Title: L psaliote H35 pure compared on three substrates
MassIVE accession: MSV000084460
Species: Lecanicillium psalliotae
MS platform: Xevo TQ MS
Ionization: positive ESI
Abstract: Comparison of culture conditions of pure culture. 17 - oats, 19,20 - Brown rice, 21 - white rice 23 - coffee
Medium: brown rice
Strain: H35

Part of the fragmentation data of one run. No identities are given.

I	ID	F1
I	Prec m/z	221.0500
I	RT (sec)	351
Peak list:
- 181.090 4
- 196.114 6
- 206.083 100
- 207.086 14
- 219.091 7

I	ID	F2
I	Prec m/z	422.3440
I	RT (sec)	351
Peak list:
- 184.130 5
- 344.329 11
- 362.339 15
- 363.344 4
- 378.337 4
- 392.351 29
- 393.353 9
- 404.351 100
- 405.353 26
- 408.347 7

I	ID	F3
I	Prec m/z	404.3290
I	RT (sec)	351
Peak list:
- 124.112 11
- 154.124 12
- 170.117 19
- 200.127 17
- 214.145 8
- 259.239 8
- 344.328 28
- 362.338 40
- 378.335 77
- 390.336 100

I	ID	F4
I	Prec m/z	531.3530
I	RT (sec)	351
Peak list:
- 291.169 19
- 319.105 13
- 372.168 45
- 418.173 51
- 419.176 12
- 429.310 17
- 457.305 100
- 458.306 23
- 475.313 14
- 531.349 65

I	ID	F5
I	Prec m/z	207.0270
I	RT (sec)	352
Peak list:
- 140.049 21
- 165.043 35
- 165.070 17
- 167.061 100
- 167.082 14
- 168.066 15
- 192.090 27
- 194.109 16
- 195.081 17
- 205.075 20

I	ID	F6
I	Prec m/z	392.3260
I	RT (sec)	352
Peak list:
- 82.062 29
- 124.110 35
- 135.113 30
- 184.133 100
- 207.118 30
- 267.171 32
- 276.270 29
- 277.275 29
- 309.212 26
- 332.334 48

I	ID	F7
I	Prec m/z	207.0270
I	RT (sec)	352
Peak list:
- 140.049 25
- 165.043 35
- 167.061 100
- 168.070 12
- 179.084 20
- 181.100 11
- 182.094 14
- 192.091 17
- 194.106 18
- 205.082 14

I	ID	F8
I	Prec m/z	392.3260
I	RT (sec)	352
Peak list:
- 184.133 100
- 209.132 42
- 211.145 43
- 249.164 42
- 308.135 45
- 332.328 79
- 361.212 44
- 363.294 40
- 375.227 47
- 375.301 52

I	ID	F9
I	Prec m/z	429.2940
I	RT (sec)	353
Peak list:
- 175.086 4
- 176.094 7
- 177.101 13
- 247.180 100
- 248.183 13
- 383.304 4
- 411.299 57
- 412.302 17
- 413.311 3

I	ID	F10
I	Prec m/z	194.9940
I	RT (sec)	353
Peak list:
- 140.049 100
- 141.050 11
- 165.068 23
- 167.061 65
- 168.059 14
- 179.085 13
- 180.064 11
- 180.092 18
- 181.093 9
- 182.115 11

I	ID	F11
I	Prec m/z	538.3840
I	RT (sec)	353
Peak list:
- 144.099 14
- 236.139 13
- 260.149 44
- 278.157 100
- 283.261 15
- 340.318 95
- 341.327 14
- 478.257 12
- 478.361 14
- 497.275 14

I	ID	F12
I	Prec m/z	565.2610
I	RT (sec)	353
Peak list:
- 296.170 31
- 372.162 100
- 372.177 32
- 381.251 42
- 409.149 31
- 418.172 37
- 525.279 28
- 527.294 34
- 534.260 36
- 535.256 31

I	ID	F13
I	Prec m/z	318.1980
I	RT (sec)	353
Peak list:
- 179.148 22
- 185.042 20
- 222.185 100
- 235.174 24
- 249.129 19
- 257.165 26
- 258.173 36
- 263.163 20
- 265.177 46
- 299.172 51

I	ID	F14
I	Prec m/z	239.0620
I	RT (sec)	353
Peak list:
- 129.065 10
- 165.076 11
- 181.101 10
- 183.114 19
- 196.125 14
- 197.095 20
- 197.134 10
- 206.083 63
- 211.107 18
- 221.107 100

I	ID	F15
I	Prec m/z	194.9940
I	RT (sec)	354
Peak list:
- 140.048 100
- 153.068 24
- 155.082 32
- 165.067 30
- 165.076 15
- 167.059 59
- 179.078 51
- 180.094 45
- 181.100 38
- 182.105 17

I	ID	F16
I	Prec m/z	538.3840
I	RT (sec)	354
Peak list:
- 260.147 19
- 278.157 64
- 340.321 100
- 341.324 20
- 379.283 20
- 461.296 18
- 479.267 27
- 479.313 19
- 497.284 50
- 497.318 32

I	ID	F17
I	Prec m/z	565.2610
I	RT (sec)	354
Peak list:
- 116.033 100
- 392.281 24
- 393.279 25
- 409.147 60
- 410.151 27
- 527.295 62
- 534.246 28
- 547.301 17
- 547.346 22
- 548.326 18

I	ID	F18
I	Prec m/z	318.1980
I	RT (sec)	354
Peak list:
- 179.143 56
- 222.181 92
- 237.162 44
- 243.114 53
- 251.134 47
- 257.163 66
- 265.176 44
- 267.147 46
- 299.175 100
- 303.231 46

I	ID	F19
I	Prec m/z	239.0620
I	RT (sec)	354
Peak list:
- 169.076 17
- 171.118 27
- 195.120 18
- 196.096 16
- 197.101 17
- 199.108 27
- 206.082 54
- 221.107 100
- 221.129 16
- 223.145 20

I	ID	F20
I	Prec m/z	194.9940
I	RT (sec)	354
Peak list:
- 140.048 100
- 165.060 70
- 165.071 69
- 167.059 83
- 167.085 77
- 169.100 86
- 179.081 40
- 180.089 81
- 182.074 45
- 182.109 46

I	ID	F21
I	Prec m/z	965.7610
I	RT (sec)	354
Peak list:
- 131.080 100
- 351.305 34
- 355.190 42
- 369.312 62
- 481.362 48
- 485.255 62
- 593.172 55
- 616.725 34
- 663.351 46
- 932.490 50

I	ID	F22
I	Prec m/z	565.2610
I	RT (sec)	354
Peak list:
- 116.034 71
- 250.175 23
- 252.049 20
- 392.284 22
- 409.136 25
- 410.156 24
- 443.219 23
- 524.322 20
- 527.293 100
- 548.302 23

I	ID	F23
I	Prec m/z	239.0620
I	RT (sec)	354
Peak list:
- 185.133 21
- 195.113 37
- 197.095 22
- 206.084 55
- 211.114 23
- 211.155 26
- 221.104 100
- 221.131 32
- 224.120 27
- 225.133 41

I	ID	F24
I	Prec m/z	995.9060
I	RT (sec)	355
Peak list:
- 236.147 3
- 480.367 18
- 481.370 5
- 498.378 100
- 499.381 30
- 500.385 4

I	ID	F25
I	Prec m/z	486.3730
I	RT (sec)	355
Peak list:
- 236.148 44
- 342.264 18
- 382.331 26
- 424.340 14
- 428.335 64
- 429.341 16
- 442.352 39
- 468.366 38
- 470.350 29
- 486.377 100

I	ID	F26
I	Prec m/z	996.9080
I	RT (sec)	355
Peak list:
- 236.148 5
- 480.366 19
- 481.370 7
- 498.377 100
- 499.380 34
- 500.383 6

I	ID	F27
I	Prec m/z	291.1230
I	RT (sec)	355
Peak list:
- 195.054 100
- 220.083 84
- 221.089 52
- 224.104 67
- 236.092 94
- 251.111 59
- 251.126 62
- 263.166 50
- 263.179 33
- 291.120 59

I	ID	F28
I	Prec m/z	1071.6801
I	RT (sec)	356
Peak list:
- 605.247 9
- 717.293 6
- 911.424 3
- 941.432 7
- 942.427 5
- 1053.480 100
- 1054.481 54
- 1055.449 5
- 1055.500 10
- 1071.690 5

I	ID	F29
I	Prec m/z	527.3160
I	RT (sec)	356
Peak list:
- 260.146 20
- 278.161 47
- 401.228 100
- 402.232 22
- 469.302 17
- 483.311 40
- 483.334 26
- 492.361 17
- 509.303 23
- 510.341 16

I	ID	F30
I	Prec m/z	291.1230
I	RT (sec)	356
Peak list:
- 195.054 100
- 196.057 16
- 196.097 9
- 222.082 9
- 224.108 12
- 236.093 26
- 251.114 46
- 263.174 10
- 269.124 9
- 291.121 11

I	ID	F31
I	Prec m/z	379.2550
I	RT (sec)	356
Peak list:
- 95.083 96
- 135.120 100
- 245.232 90
- 252.143 85
- 255.061 76
- 296.256 71
- 330.270 72
- 335.262 89
- 360.285 79
- 363.263 82

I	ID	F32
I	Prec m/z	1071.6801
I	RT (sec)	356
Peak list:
- 605.262 9
- 717.301 7
- 782.359 6
- 941.423 10
- 942.429 8
- 969.507 6
- 1053.481 100
- 1054.488 61
- 1055.461 9
- 1055.499 11

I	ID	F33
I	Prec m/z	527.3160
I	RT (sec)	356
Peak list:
- 118.046 32
- 290.192 32
- 339.146 31
- 401.227 100
- 487.284 37
- 495.268 42
- 498.254 89
- 509.317 58
- 511.429 30
- 513.289 30

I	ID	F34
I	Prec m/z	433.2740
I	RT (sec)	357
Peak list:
- 145.105 11
- 319.105 100
- 320.110 19
- 388.280 18
- 401.203 19
- 401.238 28
- 408.175 11
- 415.310 12
- 418.363 57
- 419.371 12

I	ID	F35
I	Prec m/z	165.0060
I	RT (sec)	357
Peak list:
- 126.043 4
- 127.052 47
- 139.036 4
- 139.045 8
- 140.050 100
- 141.050 11
- 148.079 4
- 152.051 5
- 152.062 11
- 153.072 9

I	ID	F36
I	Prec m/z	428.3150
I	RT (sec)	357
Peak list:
- 156.100 22
- 291.172 43
- 319.103 100
- 383.111 18
- 387.182 85
- 388.183 18
- 409.266 17
- 411.252 18
- 412.303 17
- 413.281 45

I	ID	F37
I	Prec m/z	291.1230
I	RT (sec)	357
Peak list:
- 140.049 4
- 167.060 10
- 195.054 100
- 196.057 9
- 223.121 4
- 224.107 10
- 236.090 5
- 251.117 19
- 252.120 4
- 269.130 5

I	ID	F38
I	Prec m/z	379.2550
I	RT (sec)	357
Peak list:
- 109.105 21
- 170.115 17
- 195.057 19
- 197.133 31
- 237.124 27
- 251.116 100
- 279.097 25
- 279.111 82
- 360.284 44
- 362.199 32

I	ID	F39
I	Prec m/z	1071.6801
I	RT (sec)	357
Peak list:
- 347.985 13
- 469.101 17
- 483.198 11
- 520.308 21
- 574.193 16
- 941.441 14
- 964.344 11
- 1037.470 19
- 1053.469 100
- 1054.479 27

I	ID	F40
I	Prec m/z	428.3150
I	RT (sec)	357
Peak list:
- 319.105 100
- 386.186 26
- 386.270 32
- 387.168 50
- 387.188 78
- 388.185 29
- 391.306 27
- 399.301 32
- 413.284 61
- 428.317 59

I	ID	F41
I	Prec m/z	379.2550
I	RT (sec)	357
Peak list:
- 195.052 54
- 195.061 18
- 196.060 21
- 237.120 23
- 251.117 60
- 265.102 23
- 279.112 97
- 280.111 14
- 294.229 14
- 379.260 100

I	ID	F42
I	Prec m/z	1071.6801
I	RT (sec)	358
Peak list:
- 180.064 26
- 184.069 33
- 286.000 25
- 367.148 23
- 772.345 40
- 815.352 26
- 1002.396 24
- 1012.499 54
- 1053.479 100
- 1054.485 53

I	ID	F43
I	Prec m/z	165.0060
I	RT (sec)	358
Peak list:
- 125.042 12
- 126.046 15
- 127.054 50
- 137.089 8
- 139.043 13
- 140.049 100
- 145.067 22
- 152.065 15
- 153.070 18
- 154.077 22

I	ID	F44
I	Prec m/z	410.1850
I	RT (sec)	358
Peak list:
- 195.054 66
- 251.117 75
- 252.120 18
- 269.126 13
- 279.112 100
- 280.115 26
- 297.122 15
- 364.200 37
- 365.203 14
- 369.200 8

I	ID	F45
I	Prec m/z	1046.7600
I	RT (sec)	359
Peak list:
- 389.178 31
- 617.312 100
- 618.319 21
- 620.375 25
- 680.395 46
- 681.406 20
- 803.434 77
- 804.437 33
- 884.529 19
- 986.562 20

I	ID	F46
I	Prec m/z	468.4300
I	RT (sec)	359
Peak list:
- 261.125 10
- 282.185 26
- 311.281 12
- 311.294 36
- 328.319 19
- 368.351 100
- 369.339 14
- 369.358 18
- 413.234 11
- 452.343 16

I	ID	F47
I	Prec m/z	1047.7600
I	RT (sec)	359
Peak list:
- 389.177 41
- 557.290 15
- 617.313 100
- 618.316 37
- 620.368 21
- 680.397 45
- 681.392 13
- 803.437 66
- 804.440 30
- 884.524 17

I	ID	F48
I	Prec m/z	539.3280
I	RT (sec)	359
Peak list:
- 340.319 84
- 490.325 30
- 497.248 28
- 497.290 100
- 497.329 80
- 498.287 36
- 498.319 31
- 500.301 28
- 506.165 28
- 523.303 27

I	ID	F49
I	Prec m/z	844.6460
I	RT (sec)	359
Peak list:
- 109.097 75
- 151.109 100
- 180.133 82
- 226.143 72
- 368.137 62
- 548.249 77
- 608.187 78
- 659.137 62
- 809.389 73
- 826.345 71

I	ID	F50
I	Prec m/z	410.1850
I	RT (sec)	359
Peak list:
- 195.053 74
- 251.118 91
- 278.247 45
- 279.112 100
- 280.113 40
- 364.204 64
- 364.316 53
- 366.336 41
- 369.203 33
- 392.314 38

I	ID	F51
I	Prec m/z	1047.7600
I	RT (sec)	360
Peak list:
- 381.118 53
- 389.178 100
- 568.168 66
- 588.160 41
- 617.299 87
- 750.268 85
- 866.421 70
- 972.494 53
- 1016.416 49
- 1032.603 57

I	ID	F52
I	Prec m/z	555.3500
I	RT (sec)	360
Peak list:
- 279.111 58
- 348.171 42
- 364.195 63
- 388.217 30
- 497.335 42
- 498.330 37
- 499.310 32
- 527.323 32
- 539.330 32
- 555.346 100

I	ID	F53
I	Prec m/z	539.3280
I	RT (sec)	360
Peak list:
- 340.317 9
- 497.284 13
- 497.324 13
- 498.297 8
- 499.319 4
- 501.315 6
- 507.192 5
- 512.416 5
- 524.287 4
- 539.320 100

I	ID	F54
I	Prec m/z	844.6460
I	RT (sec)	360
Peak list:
- 81.073 33
- 134.098 34
- 167.071 41
- 304.127 39
- 377.263 34
- 465.219 100
- 585.237 40
- 610.004 33
- 813.267 34
- 829.399 33

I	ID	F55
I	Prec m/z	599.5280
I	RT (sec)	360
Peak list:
- 105.071 22
- 123.119 18
- 151.147 19
- 163.149 22
- 200.162 17
- 570.390 16
- 580.326 100
- 581.329 82
- 582.339 20
- 583.348 21

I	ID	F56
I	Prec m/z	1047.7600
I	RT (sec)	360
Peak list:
- 183.117 62
- 211.107 63
- 289.109 62
- 424.291 66
- 478.309 64
- 548.124 99
- 604.267 62
- 617.321 100
- 680.402 95
- 814.620 100

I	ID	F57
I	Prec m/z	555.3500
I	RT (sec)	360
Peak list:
- 275.173 64
- 279.104 64
- 303.133 33
- 364.195 100
- 364.211 44
- 367.238 59
- 441.309 44
- 457.199 40
- 497.332 89
- 515.341 89

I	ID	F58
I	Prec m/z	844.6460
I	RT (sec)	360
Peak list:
- 114.003 80
- 181.035 54
- 227.146 50
- 379.275 44
- 385.183 40
- 504.182 44
- 747.870 44
- 765.314 43
- 795.294 39
- 825.477 100

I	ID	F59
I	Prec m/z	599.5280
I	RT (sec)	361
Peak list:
- 81.069 34
- 161.133 21
- 263.238 27
- 455.169 20
- 542.387 27
- 555.375 27
- 580.324 55
- 581.324 100
- 582.333 35
- 583.326 41

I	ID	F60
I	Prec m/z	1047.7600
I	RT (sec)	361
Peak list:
- 130.053 40
- 185.077 47
- 329.063 34
- 409.162 45
- 507.258 38
- 600.391 55
- 617.319 100
- 766.292 35
- 985.426 39
- 1012.437 35

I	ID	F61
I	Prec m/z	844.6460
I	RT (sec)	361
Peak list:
- 345.252 61
- 385.175 51
- 385.197 96
- 386.193 100
- 387.170 46
- 421.222 47
- 502.317 52
- 610.335 41
- 803.343 41
- 812.322 44

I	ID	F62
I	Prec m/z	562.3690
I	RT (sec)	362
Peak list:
- 86.096 6
- 125.000 3
- 184.074 100
- 185.075 5
- 374.146 2
- 408.141 3
- 463.064 2
- 517.242 2
- 521.299 2
- 543.260 2

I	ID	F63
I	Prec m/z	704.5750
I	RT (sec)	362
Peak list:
- 184.072 100
- 220.013 17
- 262.258 18
- 270.073 23
- 376.282 14
- 468.275 12
- 545.354 15
- 664.390 15
- 672.325 16
- 689.432 11

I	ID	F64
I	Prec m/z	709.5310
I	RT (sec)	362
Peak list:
- 274.147 74
- 319.209 43
- 339.167 41
- 378.068 100
- 453.156 41
- 550.219 63
- 557.392 47
- 680.398 60
- 693.316 51
- 707.374 95

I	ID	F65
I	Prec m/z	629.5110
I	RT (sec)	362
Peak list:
- 351.249 100
- 352.256 22

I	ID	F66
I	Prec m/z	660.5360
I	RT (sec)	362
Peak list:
- 89.059 51
- 133.088 35
- 296.302 23
- 385.186 100
- 500.315 22
- 599.352 17
- 643.441 37
- 643.465 27
- 644.470 27
- 645.356 27

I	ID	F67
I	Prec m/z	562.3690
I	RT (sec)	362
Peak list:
- 86.098 6
- 125.000 6
- 184.073 100
- 185.079 12
- 339.164 4
- 432.266 4
- 505.287 5
- 517.248 6
- 521.287 5
- 562.368 30

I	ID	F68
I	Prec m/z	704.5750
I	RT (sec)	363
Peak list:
- 184.072 100
- 262.253 16
- 270.075 8
- 337.108 7
- 409.182 6
- 481.142 6
- 545.363 7
- 546.359 7
- 576.282 8
- 659.375 8

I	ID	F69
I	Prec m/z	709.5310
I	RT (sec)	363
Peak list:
- 336.066 71
- 403.213 82
- 431.303 62
- 441.158 64
- 516.260 100
- 569.366 62
- 598.244 71
- 620.232 67
- 649.344 77
- 691.435 82

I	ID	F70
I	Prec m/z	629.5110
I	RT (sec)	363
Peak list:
- 351.249 100
- 352.250 18
- 599.268 4
- 611.380 4

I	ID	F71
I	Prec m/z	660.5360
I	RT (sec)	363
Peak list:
- 167.035 31
- 374.210 20
- 376.160 23
- 385.188 100
- 452.832 33
- 525.220 19
- 543.175 20
- 615.364 18
- 631.229 19
- 644.342 21

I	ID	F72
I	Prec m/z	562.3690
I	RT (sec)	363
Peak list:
- 86.095 13
- 124.998 8
- 184.072 100
- 231.130 6
- 495.242 7
- 497.275 5
- 505.293 9
- 521.282 10
- 523.300 5
- 546.347 6

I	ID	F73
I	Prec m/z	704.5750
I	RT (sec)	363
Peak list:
- 171.074 9
- 184.072 100
- 250.240 9
- 262.251 15
- 364.990 10
- 525.263 8
- 545.354 12
- 579.178 10
- 672.331 9
- 688.323 18

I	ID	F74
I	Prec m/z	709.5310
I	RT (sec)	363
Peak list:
- 186.078 89
- 271.084 66
- 387.214 83
- 459.163 64
- 521.197 69
- 553.176 84
- 576.367 100
- 692.451 80
- 707.400 73
- 709.540 80

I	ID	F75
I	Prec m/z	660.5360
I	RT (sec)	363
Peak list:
- 330.191 28
- 383.190 40
- 385.186 100
- 403.655 29
- 410.117 40
- 518.130 27
- 557.265 48
- 627.353 31
- 643.435 49
- 645.348 44

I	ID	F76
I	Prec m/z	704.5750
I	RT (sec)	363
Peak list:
- 184.071 100
- 245.117 11
- 262.251 23
- 270.073 29
- 272.125 17
- 287.175 16
- 398.314 15
- 507.362 20
- 551.341 18
- 689.436 18

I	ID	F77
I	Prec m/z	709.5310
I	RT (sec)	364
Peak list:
- 165.058 72
- 421.201 62
- 429.235 75
- 437.179 83
- 495.159 86
- 523.355 86
- 549.277 64
- 580.247 81
- 651.337 81
- 694.356 100

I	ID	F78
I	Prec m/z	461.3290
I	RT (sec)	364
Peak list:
- 177.102 7
- 245.164 7
- 247.180 100
- 248.183 15
- 383.305 4
- 411.299 11
- 429.310 25
- 430.313 7
- 443.326 38
- 444.329 11

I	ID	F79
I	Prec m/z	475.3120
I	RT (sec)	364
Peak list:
- 291.171 11
- 414.319 7
- 429.309 18
- 430.312 5
- 432.330 3
- 456.329 5
- 457.306 100
- 458.309 29
- 459.315 5
- 475.318 39

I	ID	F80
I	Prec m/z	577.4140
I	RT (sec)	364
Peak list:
- 116.034 57
- 121.101 70
- 163.154 58
- 204.065 100
- 265.250 86
- 477.261 75
- 537.276 75
- 548.263 95
- 560.322 65
- 561.271 60

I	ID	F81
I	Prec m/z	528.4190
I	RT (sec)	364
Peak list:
- 89.059 96
- 133.085 91
- 159.118 22
- 177.110 57
- 339.309 27
- 371.226 29
- 401.229 54
- 495.276 23
- 511.381 100
- 512.338 28

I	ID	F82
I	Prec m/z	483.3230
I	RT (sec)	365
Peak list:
- 89.061 10
- 133.085 12
- 177.114 5
- 327.205 4
- 451.291 11
- 452.299 4
- 467.345 4
- 467.364 13
- 468.360 5
- 483.316 100

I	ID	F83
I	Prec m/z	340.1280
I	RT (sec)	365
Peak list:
- 167.060 11
- 168.067 1
- 185.069 1
- 195.054 6
- 224.080 1
- 262.135 2
- 280.144 100
- 281.147 18
- 282.156 1
- 294.166 1

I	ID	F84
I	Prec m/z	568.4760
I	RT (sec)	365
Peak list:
- 81.070 1
- 123.117 4
- 311.294 14
- 312.296 2
- 328.320 2
- 368.352 100
- 369.355 25
- 370.358 3
- 394.366 3
- 450.430 1

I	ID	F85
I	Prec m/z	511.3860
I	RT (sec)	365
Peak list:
- 287.153 48
- 387.256 50
- 399.319 43
- 469.288 44
- 470.304 77
- 494.300 44
- 494.338 83
- 495.320 87
- 496.366 54
- 511.381 100

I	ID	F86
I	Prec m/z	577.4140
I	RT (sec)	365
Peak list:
- 81.072 45
- 95.080 100
- 265.243 52
- 265.256 60
- 279.228 44
- 314.082 45
- 461.286 41
- 477.254 52
- 537.276 68
- 548.271 61

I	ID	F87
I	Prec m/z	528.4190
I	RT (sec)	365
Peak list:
- 145.103 80
- 189.092 69
- 381.131 71
- 384.260 67
- 469.203 80
- 482.294 100
- 512.326 86
- 513.285 100
- 514.312 77
- 528.414 71

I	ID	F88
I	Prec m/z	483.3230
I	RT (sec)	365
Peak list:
- 89.061 10
- 236.046 7
- 263.296 8
- 327.208 8
- 445.160 7
- 445.260 10
- 451.298 7
- 467.314 11
- 468.304 9
- 483.316 100

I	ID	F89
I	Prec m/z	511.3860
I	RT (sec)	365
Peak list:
- 177.129 100
- 219.090 68
- 377.267 79
- 387.252 49
- 411.297 65
- 469.309 46
- 480.274 69
- 493.288 66
- 493.321 49
- 494.331 67

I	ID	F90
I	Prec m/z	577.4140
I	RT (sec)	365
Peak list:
- 79.056 62
- 110.104 71
- 204.067 81
- 265.251 100
- 428.238 81
- 430.149 69
- 506.260 65
- 534.322 85
- 537.281 88
- 561.318 57

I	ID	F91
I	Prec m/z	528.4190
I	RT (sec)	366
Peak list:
- 173.095 69
- 221.132 58
- 337.244 60
- 441.079 70
- 461.195 64
- 487.311 57
- 497.285 58
- 504.336 54
- 512.332 100
- 513.506 54

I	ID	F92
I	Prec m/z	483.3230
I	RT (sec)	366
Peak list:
- 253.151 75
- 280.114 50
- 287.172 51
- 289.149 70
- 309.188 79
- 333.244 100
- 366.268 80
- 445.270 80
- 453.288 62
- 468.362 94

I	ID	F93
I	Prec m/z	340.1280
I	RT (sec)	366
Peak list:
- 167.062 10
- 195.055 17
- 280.142 75
- 280.161 14
- 280.268 10
- 281.144 21
- 283.262 100
- 284.267 9
- 295.165 6
- 321.221 7

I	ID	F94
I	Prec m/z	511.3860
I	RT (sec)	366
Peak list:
- 303.120 80
- 377.262 100
- 397.253 76
- 402.227 75
- 451.296 63
- 476.306 63
- 493.241 78
- 493.345 70
- 494.276 92
- 495.264 72

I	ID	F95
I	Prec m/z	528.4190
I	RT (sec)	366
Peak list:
- 162.085 55
- 196.096 77
- 314.229 73
- 386.173 59
- 467.320 100
- 509.288 56
- 510.277 60
- 510.309 61
- 512.338 87
- 513.336 79

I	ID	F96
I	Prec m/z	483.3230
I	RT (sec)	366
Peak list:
- 202.125 82
- 267.145 88
- 322.177 48
- 333.239 52
- 335.241 51
- 370.239 76
- 407.301 51
- 466.328 51
- 467.278 66
- 468.353 100

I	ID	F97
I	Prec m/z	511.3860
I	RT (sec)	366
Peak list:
- 251.122 71
- 268.106 33
- 335.164 50
- 387.263 37
- 423.284 34
- 440.240 38
- 442.244 40
- 451.282 63
- 498.300 45
- 511.379 100

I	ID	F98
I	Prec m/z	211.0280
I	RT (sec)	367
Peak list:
- 167.068 34
- 168.072 8
- 169.076 74
- 170.079 8
- 182.095 31
- 183.096 8
- 193.075 100
- 194.077 14
- 195.054 15

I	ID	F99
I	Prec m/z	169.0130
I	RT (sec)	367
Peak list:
- 115.055 42
- 127.053 47
- 140.051 31
- 141.059 100
- 142.058 34
- 167.074 39

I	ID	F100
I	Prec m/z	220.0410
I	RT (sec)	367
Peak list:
- 167.061 62
- 218.082 100
